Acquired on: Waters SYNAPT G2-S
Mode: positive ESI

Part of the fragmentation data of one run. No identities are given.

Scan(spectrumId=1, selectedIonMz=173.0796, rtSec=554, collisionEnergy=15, mzs=np.array([130.9659, 157.0738, 158.0974, 115.0558, 145.0791, 132.0561, 144.0773, 132.0803, 135.0791]), intensities=np.array([100, 39, 24, 19, 17, 13, 12, 10, 10]))

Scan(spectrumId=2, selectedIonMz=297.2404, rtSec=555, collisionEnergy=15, mzs=np.array([297.2388, 225.1208, 129.0631, 273.7837, 195.8373, 288.8189, 198.7982, 173.0681, 204.9076, 223.1132, 248.0330, 258.0645, 281.9966, 285.0351, 277.2025, 183.8215, 276.7824, 165.9970, 175.9908, 183.1858, 252.1213, 270.1400]), intensities=np.array([100, 45, 41, 41, 39, 34, 33, 29, 25, 25, 25, 25, 25, 25, 24, 22, 22, 22, 22, 22, 22, 22]))

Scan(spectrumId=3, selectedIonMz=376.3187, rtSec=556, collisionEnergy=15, mzs=np.array([376.3195, 184.8937, 222.1472, 240.8608, 296.3574, 363.9837, 252.2527, 117.1242, 300.8263, 193.0957, 244.1572, 323.2141, 177.1634, 228.2052, 210.0909, 275.0689, 324.9365, 239.1050, 250.1004, 311.1056, 270.3338, 310.0217]), intensities=np.array([100, 14, 8, 8, 7, 7, 6, 6, 6, 6, 6, 6, 5, 5, 5, 4, 4, 4, 4, 4, 4, 4]))

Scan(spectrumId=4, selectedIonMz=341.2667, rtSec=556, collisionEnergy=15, mzs=np.array([341.2656, 205.9521, 142.1614, 298.2747, 164.9315, 240.2288, 262.2170, 267.1173, 197.0170, 217.0339, 284.2596, 328.9682, 163.0281, 129.8976, 255.9972, 200.8619, 190.0326, 162.1011, 255.1238, 174.1289, 254.1525, 280.2640]), intensities=np.array([100, 56, 9, 7, 7, 5, 5, 5, 5, 5, 5, 5, 4, 4, 4, 4, 4, 4, 4, 3, 3, 3]))

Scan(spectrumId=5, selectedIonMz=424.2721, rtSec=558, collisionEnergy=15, mzs=np.array([162.8003, 424.2671, 121.0678, 273.0317, 152.1199, 385.1751, 153.0709, 273.0252, 251.1254, 109.1016, 384.2173, 206.8662, 337.1795, 169.9854, 218.8377, 357.1415, 384.3290, 156.0426, 177.1192, 332.0199, 367.3241, 343.2205]), intensities=np.array([100, 95, 90, 89, 83, 80, 78, 71, 68, 61, 59, 56, 56, 54, 54, 54, 54, 51, 49, 49, 49, 46]))

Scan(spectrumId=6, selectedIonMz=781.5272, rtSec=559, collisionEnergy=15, mzs=np.array([184.8881, 665.7498, 306.2491, 340.0291, 522.7193, 330.8013, 422.8180, 551.3019, 309.1086, 182.8933, 184.8936, 580.6029, 410.8592, 551.3934, 366.2013, 378.7409, 461.4018, 318.8674, 538.4206, 100.0788, 738.0803, 311.1224]), intensities=np.array([100, 84, 78, 78, 74, 72, 58, 56, 54, 52, 51, 51, 49, 49, 47, 45, 45, 43, 43, 41, 41, 39]))

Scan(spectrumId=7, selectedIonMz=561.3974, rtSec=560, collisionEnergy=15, mzs=np.array([561.3976, 465.2529]), intensities=np.array([100, 1]))

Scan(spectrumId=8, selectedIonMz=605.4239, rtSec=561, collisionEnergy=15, mzs=np.array([605.4236, 345.1033, 522.4346, 504.7412, 529.0344, 386.2417, 444.7746, 560.8309, 228.9517, 541.4987, 601.1480, 171.0690, 205.8894, 293.8098, 233.0756, 308.8898, 484.2497, 240.1681, 319.8909, 368.7183, 447.0944, 450.3930]), intensities=np.array([100, 6, 5, 5, 5, 4, 4, 4, 3, 3, 3, 3, 3, 3, 3, 3, 3, 3, 3, 3, 3, 3]))

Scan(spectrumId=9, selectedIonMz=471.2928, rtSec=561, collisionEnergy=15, mzs=np.array([471.2924, 116.9690, 437.1370, 402.3480, 419.9784, 460.0980, 371.1772, 461.6893, 439.2621, 135.0050, 440.9749, 452.1394, 105.0055, 261.1309, 265.0645, 177.0733, 431.1918, 439.6903, 442.8040, 139.0069, 288.1506, 467.4031]), intensities=np.array([100, 76, 42, 29, 26, 25, 23, 21, 20, 19, 19, 19, 18, 18, 18, 18, 18, 18, 18, 17, 17, 17]))

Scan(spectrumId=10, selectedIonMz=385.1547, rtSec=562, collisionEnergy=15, mzs=np.array([191.8315, 341.7229, 368.3933, 252.8757, 186.8928, 252.0583, 301.9404, 263.9000, 252.0750]), intensities=np.array([100, 16, 11, 10, 10, 10, 10, 9, 9]))

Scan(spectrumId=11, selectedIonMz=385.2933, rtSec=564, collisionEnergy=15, mzs=np.array([385.2937, 325.3277, 109.0119, 146.1473, 299.1917, 179.8206, 257.9839, 163.0719, 314.1899, 318.1326, 111.8596, 203.0722, 239.2915, 380.9687, 262.8522, 257.8716, 290.1704, 114.8472, 184.7778, 290.7787, 360.0238, 106.9215]), intensities=np.array([100, 2, 2, 2, 2, 2, 2, 2, 1, 1, 1, 1, 1, 1, 1, 1, 1, 1, 1, 1, 1, 1]))

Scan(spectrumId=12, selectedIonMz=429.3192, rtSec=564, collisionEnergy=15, mzs=np.array([429.3160, 311.2937, 312.3002, 363.1621, 191.1102, 370.1933, 158.9622, 331.1688, 212.9635, 232.0719, 197.9518, 304.1450, 259.1648, 411.2772, 414.6961, 255.1590, 326.1869, 326.9625, 416.1585, 394.4290, 189.7994, 222.1740]), intensities=np.array([100, 15, 13, 7, 5, 5, 4, 4, 4, 4, 4, 4, 4, 4, 3, 3, 3, 3, 3, 3, 3, 3]))

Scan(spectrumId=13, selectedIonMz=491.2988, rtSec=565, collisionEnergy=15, mzs=np.array([491.2987, 485.8437, 365.1539, 374.8948, 355.1264, 405.1880, 365.1641, 355.1427, 358.2331, 107.0880, 174.0159, 327.2306, 393.0846, 435.2521, 311.0059, 391.1889, 409.2629, 465.2996, 218.8347, 153.0910, 384.8877, 445.2905]), intensities=np.array([100, 4, 3, 2, 2, 2, 2, 2, 1, 1, 1, 1, 1, 1, 1, 1, 1, 1, 1, 1, 1, 1]))

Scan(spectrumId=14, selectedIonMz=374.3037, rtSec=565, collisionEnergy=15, mzs=np.array([374.3033, 179.8896, 168.8972, 230.0513, 333.1884, 134.0971, 151.1127, 318.8412, 333.0880, 199.9958, 287.1568, 186.9123, 335.1359, 182.8991, 166.0836, 330.0835, 261.1154, 318.2800, 341.1237, 360.2543, 226.9062, 107.0844]), intensities=np.array([100, 23, 21, 20, 17, 13, 12, 11, 11, 11, 11, 9, 9, 9, 8, 8, 8, 7, 7, 7, 7, 7]))

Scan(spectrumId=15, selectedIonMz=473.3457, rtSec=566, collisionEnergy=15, mzs=np.array([473.3444, 373.1263, 184.8911, 111.1172, 279.0605, 144.9245, 200.8635, 201.8607, 344.8149, 238.9016, 463.6626, 191.0271, 311.0089, 185.1405, 282.2819, 373.1892, 158.9967, 375.2542, 308.2639, 221.9592, 225.1282, 371.2407]), intensities=np.array([100, 42, 26, 25, 16, 15, 13, 12, 11, 11, 11, 9, 9, 9, 9, 9, 8, 8, 8, 8, 7, 7]))

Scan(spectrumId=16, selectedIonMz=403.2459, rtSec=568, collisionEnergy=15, mzs=np.array([403.2440, 333.0309, 283.2661, 200.8632, 306.2002, 304.8107, 190.0809, 108.8913, 100.9881, 118.8643, 346.0919, 371.2521, 161.8551, 161.8335, 252.0298, 208.8023, 331.2173, 334.7031, 106.9751, 120.0314, 154.0796, 270.9377]), intensities=np.array([100, 10, 9, 8, 6, 6, 6, 5, 5, 5, 5, 5, 5, 5, 5, 5, 5, 4, 4, 4, 4, 4]))

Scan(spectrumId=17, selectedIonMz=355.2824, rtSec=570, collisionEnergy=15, mzs=np.array([355.2803, 304.3367, 101.0242, 318.2079, 326.9653, 211.1247, 316.2268, 154.9722, 105.0705, 119.9987, 143.0737, 219.0014, 149.1084, 255.0565, 142.0509, 171.0041, 244.1481, 261.8088, 271.2040, 141.0719, 192.0660]), intensities=np.array([100, 10, 9, 8, 6, 6, 6, 6, 5, 5, 5, 4, 4, 4, 4, 4, 4, 4, 4, 3, 3]))

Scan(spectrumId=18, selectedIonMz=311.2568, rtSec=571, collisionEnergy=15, mzs=np.array([311.2594, 265.0201, 252.1529, 208.1344, 184.8927, 182.0661, 269.1672, 196.0865, 171.1069, 271.1566, 299.0563, 281.0511]), intensities=np.array([100, 83, 81, 79, 76, 45, 37, 30, 30, 25, 25, 24]))

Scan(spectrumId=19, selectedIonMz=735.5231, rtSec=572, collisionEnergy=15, mzs=np.array([735.5209, 673.2899, 620.3367, 699.6705, 669.2862, 641.1871, 475.3132, 342.1805, 720.3152, 692.5240, 103.8821, 480.0472, 528.0629, 629.2727, 693.0937, 373.2404, 596.7820, 148.1457, 396.2841, 459.8846, 531.5070, 538.3389]), intensities=np.array([100, 2, 1, 1, 1, 1, 1, 1, 1, 1, 1, 1, 1, 1, 1, 1, 1, 1, 1, 1, 1, 1]))

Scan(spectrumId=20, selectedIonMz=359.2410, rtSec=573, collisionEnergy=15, mzs=np.array([359.2403, 223.1329, 157.1030, 213.0185, 291.0425, 186.9141, 229.9992, 109.1321, 120.0819, 174.1325, 107.9804, 327.2223, 346.9052, 142.0800, 236.1171, 242.9053, 308.6698, 316.1840, 319.2616, 318.2490]), intensities=np.array([100, 7, 4, 4, 3, 3, 3, 3, 3, 3, 3, 3, 3, 2, 2, 2, 2, 2, 2, 2]))

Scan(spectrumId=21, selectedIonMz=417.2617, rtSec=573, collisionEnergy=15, mzs=np.array([417.2615, 115.0597, 257.8600, 350.1942, 353.1411, 227.1301, 345.1533, 321.1399, 329.1779, 381.2647, 129.0645, 380.8798, 306.1803, 311.9847, 359.1631, 144.0847, 394.2551, 399.7376, 283.2060, 292.2028, 323.0500, 351.1518]), intensities=np.array([100, 7, 7, 6, 6, 5, 5, 5, 5, 5, 4, 4, 4, 4, 4, 4, 4, 4, 3, 3, 3, 3]))

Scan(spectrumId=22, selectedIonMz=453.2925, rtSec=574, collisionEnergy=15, mzs=np.array([413.2607, 200.8681, 301.1385, 340.0648, 166.0848, 112.8955, 258.8550, 193.0865, 163.1456, 453.2880, 116.9109, 352.2902, 259.0827, 397.2215, 352.2538, 180.1853, 250.9881, 359.3406, 395.1395, 241.1910, 279.0070, 371.1730]), intensities=np.array([100, 65, 55, 46, 40, 37, 36, 33, 33, 32, 30, 29, 27, 27, 26, 24, 24, 24, 22, 20, 20, 20]))

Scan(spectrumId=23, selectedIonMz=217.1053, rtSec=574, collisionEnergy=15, mzs=np.array([144.0782, 217.1081, 162.1015, 136.0236, 128.0608, 143.0765, 201.0757, 132.0547, 148.0760, 175.0951, 132.0697, 105.0441, 162.1265, 177.1369, 131.0860, 133.9325, 142.0682, 160.0644]), intensities=np.array([100, 89, 65, 63, 54, 51, 50, 48, 42, 42, 41, 37, 35, 35, 30, 30, 28, 26]))

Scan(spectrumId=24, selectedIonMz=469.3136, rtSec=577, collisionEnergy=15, mzs=np.array([469.3087, 417.7906, 198.8689, 128.9531, 296.3174, 401.1461, 429.1325, 380.1537, 333.0102, 360.1141, 452.4014, 175.0664, 300.8189, 441.2704, 268.9557, 180.9621, 432.0814, 322.3111, 384.3503, 436.4175, 379.1739, 365.8242]), intensities=np.array([100, 35, 28, 24, 24, 24, 23, 22, 21, 21, 21, 20, 20, 20, 19, 18, 17, 17, 17, 17, 16, 15]))

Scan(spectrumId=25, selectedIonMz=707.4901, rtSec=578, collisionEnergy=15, mzs=np.array([338.9207, 352.8029, 178.0619, 184.8699, 368.7736, 246.1021, 701.9150, 663.3181, 360.8964, 251.1040, 332.8445, 391.0979, 216.8410, 435.8211, 149.9997, 268.0831, 640.3223, 232.8129, 369.9463, 436.6958, 504.9889, 562.3326]), intensities=np.array([100, 96, 72, 70, 70, 68, 68, 66, 64, 60, 60, 60, 57, 57, 55, 55, 55, 53, 53, 51, 51, 51]))

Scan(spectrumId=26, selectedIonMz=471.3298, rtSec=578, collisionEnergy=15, mzs=np.array([200.8646, 385.1432, 465.2648, 408.0671, 345.1372, 433.2453, 309.1891, 210.9360, 240.0019, 336.8471, 329.9505, 319.0892, 170.9684, 198.9948, 220.0392, 158.9631, 429.3284, 184.8849, 254.9178, 302.0029, 471.3317, 198.8684]), intensities=np.array([100, 84, 65, 54, 53, 53, 51, 49, 47, 47, 46, 44, 42, 42, 42, 40, 40, 39, 39, 39, 38, 35]))

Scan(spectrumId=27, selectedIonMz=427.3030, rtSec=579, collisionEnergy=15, mzs=np.array([427.3017, 311.2936, 315.1159, 315.1236, 184.8898, 385.1522, 158.9659, 188.9617, 363.0818, 344.1392, 370.3238, 347.0399, 305.0463, 276.8356, 171.0042, 177.0842, 286.8682, 283.2631, 158.0303, 410.9003, 413.3273, 224.0253]), intensities=np.array([100, 87, 63, 62, 29, 26, 26, 25, 24, 21, 21, 21, 19, 17, 15, 15, 14, 14, 13, 13, 13, 12]))

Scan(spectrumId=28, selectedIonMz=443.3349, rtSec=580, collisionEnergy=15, mzs=np.array([443.3344, 355.8759, 155.8564, 306.3332, 130.0271, 225.1233, 311.1251, 226.8240, 307.6660, 346.7820, 158.9675, 176.8232, 189.1678, 321.3739, 440.4020, 236.8858]), intensities=np.array([100, 1, 1, 1, 1, 1, 1, 1, 1, 1, 1, 1, 1, 1, 1, 1]))

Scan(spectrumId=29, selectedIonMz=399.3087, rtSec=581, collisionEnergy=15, mzs=np.array([399.3075, 283.2654, 318.6567, 383.2002, 389.0509, 309.2218, 175.1148, 242.2894, 273.9319, 150.1336, 359.0149, 202.8598, 291.1466, 305.0031, 288.2024]), intensities=np.array([100, 2, 1, 1, 1, 1, 1, 1, 1, 1, 1, 1, 1, 1, 1]))

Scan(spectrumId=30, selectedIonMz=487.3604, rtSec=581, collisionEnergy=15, mzs=np.array([487.3644, 451.9537, 321.0058, 430.7293, 413.3628, 418.3029, 330.2538, 413.3206, 217.8421, 242.8518, 311.1193, 226.9593, 311.2912, 268.2686, 355.1115, 454.0563, 184.8935, 283.2796, 323.0138, 185.8865, 267.8958, 423.1232]), intensities=np.array([100, 16, 10, 10, 9, 9, 8, 7, 7, 6, 6, 6, 6, 5, 5, 5, 5, 5, 4, 4, 4, 4]))

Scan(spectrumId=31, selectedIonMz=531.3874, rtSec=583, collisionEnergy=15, mzs=np.array([531.3842, 311.1265, 200.8593, 158.9651, 361.2078, 408.3589, 429.2921, 145.0992, 395.4525, 404.8885, 401.1837, 176.9887, 455.8365, 269.8891, 492.2709, 107.9663, 326.8114, 462.3072, 429.3534, 184.8884, 355.3353, 465.2988]), intensities=np.array([100, 44, 31, 29, 21, 21, 21, 19, 19, 18, 17, 16, 14, 14, 14, 13, 13, 13, 12, 11, 11, 11]))

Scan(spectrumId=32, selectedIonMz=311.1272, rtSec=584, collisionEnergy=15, mzs=np.array([192.9568, 125.0520, 177.0718, 184.7874, 145.0919, 162.1561, 181.0986, 263.7525, 289.0194, 266.9201, 184.9727, 107.8464, 281.0383, 242.7623, 128.0278, 167.9088, 286.9684, 173.1077, 238.7384, 109.0493, 248.9996, 167.1936]), intensities=np.array([100, 70, 67, 65, 64, 64, 61, 61, 59, 58, 55, 54, 54, 51, 49, 49, 49, 45, 45, 43, 43, 42]))

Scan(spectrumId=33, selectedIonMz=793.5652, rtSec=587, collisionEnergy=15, mzs=np.array([793.5602, 793.5761, 184.8896, 338.9410, 320.8662, 411.1530, 328.0942, 720.7833, 301.0141, 415.7999, 316.7635, 662.7195, 347.1431, 329.1089, 430.7470, 439.1430, 457.0077, 122.9267, 312.2962, 313.8764, 524.8245, 328.1096]), intensities=np.array([100, 34, 27, 17, 15, 15, 12, 12, 12, 12, 11, 11, 11, 10, 10, 10, 10, 9, 9, 9, 9, 8]))

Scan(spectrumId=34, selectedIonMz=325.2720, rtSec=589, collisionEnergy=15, mzs=np.array([325.2688, 143.0522, 137.9401, 225.0671, 297.6731, 314.2318, 175.9030, 227.0904, 321.7303, 283.2152, 304.8414, 305.7897, 212.0792, 103.0343, 257.0964, 294.7617, 169.9425, 318.7278, 214.2548, 302.1252, 135.0008, 260.8474]), intensities=np.array([100, 18, 17, 15, 14, 14, 11, 11, 11, 10, 10, 10, 10, 9, 9, 9, 9, 9, 9, 9, 9, 9]))

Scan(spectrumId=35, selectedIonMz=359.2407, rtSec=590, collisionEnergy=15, mzs=np.array([359.2444, 359.2385, 181.0887, 257.2310, 268.3014, 231.0603, 289.1603, 135.0939, 232.8140, 343.1896, 254.7467, 267.8654, 344.2282, 257.9028, 276.1465, 184.8862]), intensities=np.array([100, 57, 7, 7, 6, 5, 5, 4, 4, 4, 3, 3, 3, 3, 3, 3]))

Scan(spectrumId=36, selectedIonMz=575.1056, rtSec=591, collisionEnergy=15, mzs=np.array([106.9495, 321.1403, 378.2305, 182.8961, 293.1445, 397.3075, 443.1960, 544.4293, 422.7691, 480.6997, 465.8358, 407.1172, 457.5275, 256.8897, 227.1968, 314.1278, 377.9551, 575.1022, 205.0685, 271.0395, 292.1969, 293.0234]), intensities=np.array([100, 64, 51, 50, 50, 43, 41, 39, 38, 37, 32, 31, 30, 28, 27, 27, 27, 27, 26, 26, 26, 26]))

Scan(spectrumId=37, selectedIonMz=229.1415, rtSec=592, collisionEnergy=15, mzs=np.array([104.1095, 134.9458, 172.0914, 160.0904, 100.0549, 186.0941, 151.0936, 105.0707, 118.9812, 172.1163, 154.8810, 138.0468, 215.1647, 208.9741, 175.1867, 116.1461, 149.0830, 170.9896, 107.9713, 128.1093, 177.8010, 130.8520]), intensities=np.array([100, 90, 69, 68, 63, 59, 57, 53, 53, 50, 47, 46, 46, 44, 43, 41, 41, 41, 41, 40, 40, 38]))

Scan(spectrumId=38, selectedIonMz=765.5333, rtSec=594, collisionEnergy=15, mzs=np.array([164.9229, 581.0845, 532.8071, 450.9036, 765.5275, 327.0959, 697.6998, 175.1990, 563.6290, 586.1633, 363.0419, 232.8139, 424.8794, 360.8423, 489.2157, 632.0008, 431.3004, 328.1087, 365.3022, 467.5713, 672.1135, 232.8962]), intensities=np.array([100, 95, 91, 80, 79, 71, 71, 70, 70, 70, 66, 64, 64, 62, 59, 59, 54, 48, 48, 48, 48, 46]))

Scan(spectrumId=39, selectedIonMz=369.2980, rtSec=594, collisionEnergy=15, mzs=np.array([369.2985, 301.1230, 314.1935, 342.1007, 119.0851, 268.8770, 326.3361, 241.0844, 281.1261, 285.0128, 208.8908, 300.8864, 304.8527, 311.1220]), intensities=np.array([100, 11, 10, 9, 8, 8, 7, 5, 5, 5, 5, 5, 5, 5]))

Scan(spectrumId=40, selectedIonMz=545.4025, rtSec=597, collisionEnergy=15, mzs=np.array([545.4024, 447.4378, 200.8633, 137.9235, 355.8489, 364.6870, 510.5859, 343.1336, 373.0374, 391.9197, 241.0024, 542.7834, 433.2910, 115.0744, 541.5286, 395.2873, 536.2623, 318.6957, 434.8638, 446.0875, 326.7328, 332.4062]), intensities=np.array([100, 2, 1, 1, 1, 1, 1, 1, 1, 1, 1, 1, 1, 1, 1, 1, 1, 1, 1, 1, 1, 1]))

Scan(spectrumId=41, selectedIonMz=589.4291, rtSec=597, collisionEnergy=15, mzs=np.array([589.4279, 336.3083, 531.6312, 282.2802, 554.5084, 327.0970, 184.8869, 302.1660, 324.9207, 553.3760, 234.8127, 202.8618, 344.8084, 520.1535, 294.7758, 400.8178, 257.0650, 520.7671, 217.9077, 364.7763, 371.1249, 521.7504]), intensities=np.array([100, 9, 7, 7, 7, 6, 6, 6, 6, 5, 5, 5, 5, 5, 5, 5, 4, 4, 4, 4, 4, 4]))

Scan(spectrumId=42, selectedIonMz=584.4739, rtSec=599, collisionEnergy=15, mzs=np.array([337.3816, 296.9051, 229.0766, 445.0331, 184.8887, 198.9648, 163.1679, 327.0880, 311.1308, 277.8125, 521.3001, 312.1349, 400.9664, 386.8544, 171.1385, 459.1840, 477.7786, 407.9042, 144.9281, 185.1375, 399.1830, 473.0223]), intensities=np.array([100, 91, 90, 90, 81, 78, 67, 60, 55, 53, 53, 52, 52, 50, 48, 47, 47, 45, 43, 41, 40, 40]))

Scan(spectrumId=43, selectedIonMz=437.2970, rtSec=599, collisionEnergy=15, mzs=np.array([437.3012, 359.0170, 242.0473, 186.9152, 364.2047, 292.0554, 114.8920, 200.8667, 399.1500, 121.0995, 119.0514, 263.1593, 311.1223, 369.1306, 370.1747, 381.0069, 394.7622, 150.9747, 242.8482, 302.8053, 316.7720, 356.1690]), intensities=np.array([100, 71, 63, 62, 62, 58, 44, 42, 42, 38, 37, 37, 31, 31, 31, 31, 31, 29, 29, 29, 29, 29]))

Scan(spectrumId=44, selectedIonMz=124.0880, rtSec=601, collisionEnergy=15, mzs=np.array([124.0879, 124.2827]), intensities=np.array([100, 75]))

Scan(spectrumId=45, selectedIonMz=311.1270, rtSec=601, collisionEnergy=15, mzs=np.array([108.0453, 176.1107, 214.0662, 279.0561, 250.2531, 268.1034, 270.0857, 272.9526, 211.0614, 274.1493, 106.0768, 238.1366, 210.1463, 168.9309]), intensities=np.array([100, 71, 62, 60, 57, 57, 41, 41, 40, 34, 33, 31, 28, 26]))

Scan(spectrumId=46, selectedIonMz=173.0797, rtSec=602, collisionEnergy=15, mzs=np.array([136.1020, 135.0913, 122.0852, 159.1074, 135.0668, 156.0823, 118.0666, 144.0821, 157.0761, 135.0576, 126.8702]), intensities=np.array([100, 91, 77, 70, 60, 60, 51, 46, 44, 40, 33]))

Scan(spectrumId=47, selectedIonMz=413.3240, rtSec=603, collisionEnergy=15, mzs=np.array([413.3243, 283.2631, 193.0461, 222.9089, 345.1577, 169.0123, 281.0420, 229.0802, 185.8879, 407.2316, 284.1631, 317.2557, 300.8259, 301.1444, 346.6613]), intensities=np.array([100, 21, 16, 16, 16, 15, 15, 13, 12, 11, 9, 9, 9, 9, 9]))

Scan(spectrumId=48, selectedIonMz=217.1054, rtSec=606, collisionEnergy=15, mzs=np.array([217.1048, 149.1098, 190.1249, 145.0761, 144.0822, 105.0681, 122.0967, 132.0571, 164.0359, 175.0635]), intensities=np.array([100, 65, 43, 41, 41, 39, 31, 31, 29, 29]))

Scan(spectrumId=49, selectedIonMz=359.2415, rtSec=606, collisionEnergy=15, mzs=np.array([359.2367, 359.2457, 313.1956, 148.0900, 249.1134, 285.1643, 119.9105, 327.7314, 164.9286, 334.1769, 298.1604, 232.1661, 240.1183, 322.7272, 314.3478, 335.2158, 136.0770, 198.9909, 260.1632]), intensities=np.array([100, 99, 17, 11, 10, 7, 6, 6, 6, 6, 5, 5, 5, 5, 4, 4, 4, 4, 4]))

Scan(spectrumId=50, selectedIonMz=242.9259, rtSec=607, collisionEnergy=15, mzs=np.array([117.0595, 109.1030, 161.1114, 174.0846, 172.0876, 188.1443, 185.1053, 172.1121, 177.1128, 196.0746, 163.0709, 171.0644, 138.1025]), intensities=np.array([100, 96, 85, 77, 62, 52, 44, 40, 37, 37, 33, 31, 27]))

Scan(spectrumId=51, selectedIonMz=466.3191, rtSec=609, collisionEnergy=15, mzs=np.array([466.3200, 312.8215, 428.9066, 291.6873, 345.9905, 380.2918, 183.8222, 268.7391, 378.4639, 444.3271, 456.8295, 163.0628, 237.9138, 293.1563, 302.8134, 341.8644, 362.4474, 275.9705, 288.1839, 335.2732, 364.9780, 372.3701]), intensities=np.array([100, 12, 11, 11, 10, 10, 8, 8, 8, 8, 7, 7, 7, 7, 7, 7, 7, 7, 7, 7, 7, 7]))

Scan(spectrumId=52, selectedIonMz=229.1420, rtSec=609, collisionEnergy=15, mzs=np.array([190.1404, 146.0974, 147.1025, 175.1647, 184.1100, 161.0809, 174.1321, 170.0993, 170.0851, 198.1062, 123.0136, 132.0536, 132.0863, 212.0150, 175.1069, 151.0408, 214.7861, 132.1264, 144.0812, 175.0283, 118.0641]), intensities=np.array([100, 93, 88, 86, 78, 71, 69, 62, 50, 48, 45, 45, 43, 40, 40, 38, 38, 36, 36, 36, 35]))

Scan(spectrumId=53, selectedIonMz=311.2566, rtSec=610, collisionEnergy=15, mzs=np.array([311.2556, 299.1458, 137.0093, 180.1774, 166.0672, 166.9840, 210.0814, 279.7829, 190.1408, 142.0615, 182.1029, 296.3294, 151.1153, 269.1491, 166.0848, 284.1466, 145.0468, 194.0826, 283.0957]), intensities=np.array([100, 63, 55, 50, 47, 45, 44, 42, 35, 34, 34, 31, 29, 26, 24, 24, 24, 23, 23]))

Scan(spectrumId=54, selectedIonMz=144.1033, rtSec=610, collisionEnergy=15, mzs=np.array([144.1039, 105.9568, 103.9554, 130.0641, 119.0612]), intensities=np.array([100, 75, 59, 59, 54]))

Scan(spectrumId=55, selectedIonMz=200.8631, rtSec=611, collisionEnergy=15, mzs=np.array([161.0870, 188.1059, 145.1677, 142.0645, 143.0606, 160.0922, 186.0933, 167.8748, 183.0822, 154.0685, 186.1035, 169.0889, 190.0636]), intensities=np.array([100, 87, 83, 81, 74, 71, 71, 68, 68, 61, 61, 58, 48]))

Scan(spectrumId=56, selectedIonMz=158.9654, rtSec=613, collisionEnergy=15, mzs=np.array([147.0601, 105.0460, 133.8587, 121.0758, 130.0645, 108.0804, 118.0666, 147.0751, 154.0120, 103.0267]), intensities=np.array([100, 93, 93, 64, 64, 49, 45, 43, 42, 36]))

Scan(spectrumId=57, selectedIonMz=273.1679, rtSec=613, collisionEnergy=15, mzs=np.array([273.1681, 110.0730, 203.1187, 178.0366, 180.0820, 201.0925, 235.1444, 184.0920, 218.0736, 242.1890, 116.0729, 229.1705, 170.0966, 141.0538, 177.0743, 196.1153, 119.0732, 189.0417, 190.1115, 159.0937]), intensities=np.array([100, 47, 32, 30, 29, 29, 25, 24, 24, 24, 21, 19, 17, 16, 15, 15, 15, 15, 15, 14]))

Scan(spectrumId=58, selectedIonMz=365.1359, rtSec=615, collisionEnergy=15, mzs=np.array([184.0882, 149.0271, 267.0715, 365.1410, 161.0192, 325.1464, 254.0410, 150.0244, 365.1314, 119.0860, 184.8907, 289.1562, 244.1249, 325.1676, 221.1192, 307.1496, 319.1735, 154.9723, 198.9972]), intensities=np.array([100, 92, 88, 68, 65, 62, 58, 52, 52, 50, 48, 48, 45, 43, 38, 38, 38, 35, 35]))

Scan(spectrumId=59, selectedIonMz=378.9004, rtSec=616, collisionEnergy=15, mzs=np.array([361.1593, 184.8923, 149.0965, 303.2841, 244.0309, 158.9631, 171.0517, 172.1864, 145.0423]), intensities=np.array([100, 83, 55, 43, 40, 34, 32, 30, 28]))

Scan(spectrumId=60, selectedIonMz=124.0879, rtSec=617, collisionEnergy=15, mzs=np.array([124.0886, 101.9002, 118.9565, 107.0605, 109.9333, 114.9223, 102.8712, 108.0690, 101.9698, 106.9247, 101.9447, 104.8545, 100.9436, 116.0226]), intensities=np.array([100, 39, 33, 29, 25, 25, 23, 22, 19, 18, 17, 16, 15, 14]))

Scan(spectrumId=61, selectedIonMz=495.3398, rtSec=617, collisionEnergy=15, mzs=np.array([495.3409, 158.9662, 246.8913, 417.9121, 422.3095, 289.1682, 347.6959, 481.9583, 430.9875, 313.2014, 236.1490, 427.8524, 289.9158, 316.7557, 465.0362, 458.7391, 409.3189, 100.8568, 371.2372, 362.7588, 445.9679, 217.8362]), intensities=np.array([100, 3, 3, 2, 2, 2, 2, 2, 2, 2, 2, 2, 1, 1, 1, 1, 1, 1, 1, 1, 1, 1]))

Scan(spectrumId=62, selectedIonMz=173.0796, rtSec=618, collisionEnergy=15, mzs=np.array([155.0625, 144.0540, 173.0796, 149.0917, 142.0659, 142.0807, 133.0668, 104.0498, 130.0544, 162.0869, 135.0567]), intensities=np.array([100, 81, 81, 77, 73, 56, 52, 44, 40, 40, 39]))

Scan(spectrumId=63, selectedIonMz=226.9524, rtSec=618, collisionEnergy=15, mzs=np.array([145.0807, 189.1118, 134.0957, 160.1004, 147.0963, 167.0745, 212.1075, 133.0778, 190.1219, 196.0560, 189.1050]), intensities=np.array([100, 85, 74, 68, 63, 63, 60, 57, 54, 43, 38]))
